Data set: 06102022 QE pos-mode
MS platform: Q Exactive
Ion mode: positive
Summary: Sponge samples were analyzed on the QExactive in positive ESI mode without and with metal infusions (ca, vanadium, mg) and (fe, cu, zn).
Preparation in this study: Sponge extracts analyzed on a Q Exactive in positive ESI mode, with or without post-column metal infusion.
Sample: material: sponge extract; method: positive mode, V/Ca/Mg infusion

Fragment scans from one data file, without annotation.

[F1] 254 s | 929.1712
```text
139.039 (I=5),
168.066 (I=5),
178.050 (I=100),
179.055 (I=5),
209.973 (I=6),
223.071 (I=7),
239.001 (I=4),
255.065 (I=4),
265.049 (I=5),
283.060 (I=10),
301.071 (I=16),
328.082 (I=15),
444.038 (I=7),
468.129 (I=70),
469.133 (I=6),
594.070 (I=10),
789.122 (I=22),
929.165 (I=6)
```

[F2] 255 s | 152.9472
```text
84.011 (I=13),
88.990 (I=11),
102.022 (I=50),
107.001 (I=23),
112.006 (I=16),
120.033 (I=8),
130.017 (I=100),
148.027 (I=7)
```

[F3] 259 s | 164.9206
```text
82.933 (I=10),
118.955 (I=6),
141.971 (I=100),
142.035 (I=5),
164.921 (I=12)
```

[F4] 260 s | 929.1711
```text
139.040 (I=6),
178.050 (I=100),
206.045 (I=5),
223.071 (I=4),
239.001 (I=7),
263.067 (I=4),
283.060 (I=5),
313.072 (I=5),
328.081 (I=28),
329.089 (I=7),
444.038 (I=43),
468.129 (I=85),
469.132 (I=8),
472.034 (I=13),
523.135 (I=6),
594.068 (I=8),
639.090 (I=17),
789.123 (I=21)
```

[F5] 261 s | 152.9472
```text
84.011 (I=11),
88.990 (I=11),
102.022 (I=50),
107.001 (I=23),
112.006 (I=16),
120.033 (I=7),
130.017 (I=100),
148.027 (I=8)
```

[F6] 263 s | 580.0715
```text
151.039 (I=11),
166.050 (I=27),
178.050 (I=59),
207.976 (I=10),
233.056 (I=12),
235.071 (I=18),
265.074 (I=60),
266.081 (I=45),
267.089 (I=100),
287.056 (I=15),
316.081 (I=39),
343.993 (I=45),
346.009 (I=48),
358.009 (I=20),
371.088 (I=25),
385.018 (I=11),
387.034 (I=24),
580.066 (I=59)
```

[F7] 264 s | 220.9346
```text
82.014 (I=5),
90.977 (I=100),
100.024 (I=14),
118.035 (I=11),
174.938 (I=6),
179.981 (I=46),
192.949 (I=4),
197.992 (I=35),
202.998 (I=5),
216.002 (I=6)
```

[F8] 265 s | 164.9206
```text
82.933 (I=10),
118.955 (I=6),
141.971 (I=100),
142.035 (I=5),
164.921 (I=10)
```

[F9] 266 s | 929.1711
```text
168.066 (I=5),
178.050 (I=39),
255.065 (I=6),
265.050 (I=5),
283.060 (I=11),
301.071 (I=27),
328.083 (I=14),
468.129 (I=100),
469.131 (I=7),
470.134 (I=6),
789.124 (I=8)
```

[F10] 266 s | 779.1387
```text
178.050 (I=100),
239.000 (I=4),
318.097 (I=9),
373.103 (I=14),
444.038 (I=20),
472.033 (I=6),
639.092 (I=9)
```

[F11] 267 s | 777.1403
```text
178.050 (I=100),
237.002 (I=4),
318.097 (I=9),
373.103 (I=14),
442.040 (I=19),
470.035 (I=5),
637.093 (I=7)
```

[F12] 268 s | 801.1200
```text
91.888 (I=2),
178.051 (I=2),
212.008 (I=17),
279.002 (I=2),
340.080 (I=8),
456.037 (I=5),
466.021 (I=6),
476.894 (I=2),
661.073 (I=40),
662.084 (I=2),
801.121 (I=100)
```

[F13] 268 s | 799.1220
```text
178.050 (I=7),
200.033 (I=4),
212.008 (I=21),
340.081 (I=10),
368.075 (I=2),
454.036 (I=6),
464.021 (I=12),
659.075 (I=51),
661.069 (I=3),
799.123 (I=100)
```

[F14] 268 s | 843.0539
```text
178.050 (I=100),
209.975 (I=13),
259.975 (I=14),
274.963 (I=12),
364.002 (I=10),
366.018 (I=16),
375.017 (I=10),
382.012 (I=47),
391.013 (I=16),
392.021 (I=18),
393.028 (I=34),
409.019 (I=15),
410.032 (I=64),
411.038 (I=18),
444.036 (I=13),
629.993 (I=10),
657.991 (I=14),
659.014 (I=9)
```

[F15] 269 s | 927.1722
```text
139.039 (I=5),
178.050 (I=100),
206.045 (I=6),
224.055 (I=4),
237.002 (I=10),
263.066 (I=6),
328.082 (I=16),
329.089 (I=5),
442.040 (I=56),
468.129 (I=71),
470.034 (I=9),
592.071 (I=8),
637.093 (I=9),
787.124 (I=14),
927.172 (I=8)
```

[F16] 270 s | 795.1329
```text
166.050 (I=7),
178.050 (I=100),
318.098 (I=12),
373.103 (I=21),
444.038 (I=17),
472.033 (I=4),
489.058 (I=10),
584.087 (I=5),
612.083 (I=4)
```

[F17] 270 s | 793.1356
```text
166.050 (I=11),
178.050 (I=100),
318.098 (I=11),
373.103 (I=19),
442.040 (I=15),
470.034 (I=4),
487.062 (I=9),
582.088 (I=4),
610.081 (I=6)
```

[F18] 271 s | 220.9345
```text
82.014 (I=5),
90.977 (I=100),
100.024 (I=16),
118.035 (I=12),
174.938 (I=7),
179.981 (I=45),
197.992 (I=37),
216.002 (I=5)
```

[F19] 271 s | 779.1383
```text
178.050 (I=100),
318.098 (I=9),
373.103 (I=14),
444.038 (I=19),
472.033 (I=6),
639.091 (I=9)
```

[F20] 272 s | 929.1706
```text
178.050 (I=100),
179.054 (I=5),
206.045 (I=6),
239.000 (I=9),
263.066 (I=6),
295.060 (I=4),
328.082 (I=17),
329.089 (I=6),
442.029 (I=5),
444.038 (I=53),
468.129 (I=63),
469.131 (I=4),
472.033 (I=9),
594.070 (I=8),
639.091 (I=8),
789.123 (I=15),
929.172 (I=8)
```

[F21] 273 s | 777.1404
```text
178.050 (I=100),
318.097 (I=10),
373.103 (I=16),
442.040 (I=18),
470.034 (I=5),
637.093 (I=8)
```

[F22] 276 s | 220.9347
```text
82.014 (I=4),
90.977 (I=100),
100.025 (I=15),
118.035 (I=11),
174.938 (I=6),
179.981 (I=38),
192.948 (I=4),
197.992 (I=35),
216.003 (I=5)
```

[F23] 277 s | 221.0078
```text
82.014 (I=6),
90.977 (I=100),
100.024 (I=16),
118.035 (I=10),
174.938 (I=5),
179.981 (I=45),
192.949 (I=4),
197.992 (I=36),
216.002 (I=5)
```

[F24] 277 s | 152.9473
```text
82.933 (I=4),
84.011 (I=13),
88.990 (I=11),
102.022 (I=50),
107.001 (I=23),
112.006 (I=17),
120.033 (I=8),
130.017 (I=100),
148.027 (I=8)
```

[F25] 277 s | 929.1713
```text
91.889 (I=6),
178.050 (I=100),
192.916 (I=6),
239.000 (I=9),
318.197 (I=8),
318.230 (I=8),
328.081 (I=20),
332.943 (I=6),
392.439 (I=7),
402.118 (I=7),
444.040 (I=43),
468.128 (I=71),
472.043 (I=9),
639.089 (I=15),
750.996 (I=7),
789.111 (I=9),
929.162 (I=9)
```

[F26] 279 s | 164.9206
```text
82.933 (I=10),
118.955 (I=6),
141.971 (I=100),
142.035 (I=5),
164.921 (I=11)
```

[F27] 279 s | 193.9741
```text
82.933 (I=16),
118.955 (I=10),
119.962 (I=4),
124.968 (I=4),
130.017 (I=21),
135.044 (I=5),
141.971 (I=50),
142.978 (I=40),
147.957 (I=8),
152.963 (I=11),
156.958 (I=10),
170.973 (I=100)
```

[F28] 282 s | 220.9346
```text
90.977 (I=100),
100.024 (I=14),
118.035 (I=10),
174.938 (I=5),
179.981 (I=41),
192.949 (I=4),
197.992 (I=34),
216.003 (I=5)
```

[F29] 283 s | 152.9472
```text
82.933 (I=4),
84.011 (I=12),
88.990 (I=11),
102.022 (I=49),
107.001 (I=22),
112.006 (I=17),
120.033 (I=8),
130.017 (I=100),
148.027 (I=7)
```

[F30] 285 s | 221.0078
```text
90.977 (I=100),
100.024 (I=14),
118.035 (I=12),
174.938 (I=5),
179.981 (I=39),
197.992 (I=35),
202.998 (I=4),
216.002 (I=5)
```
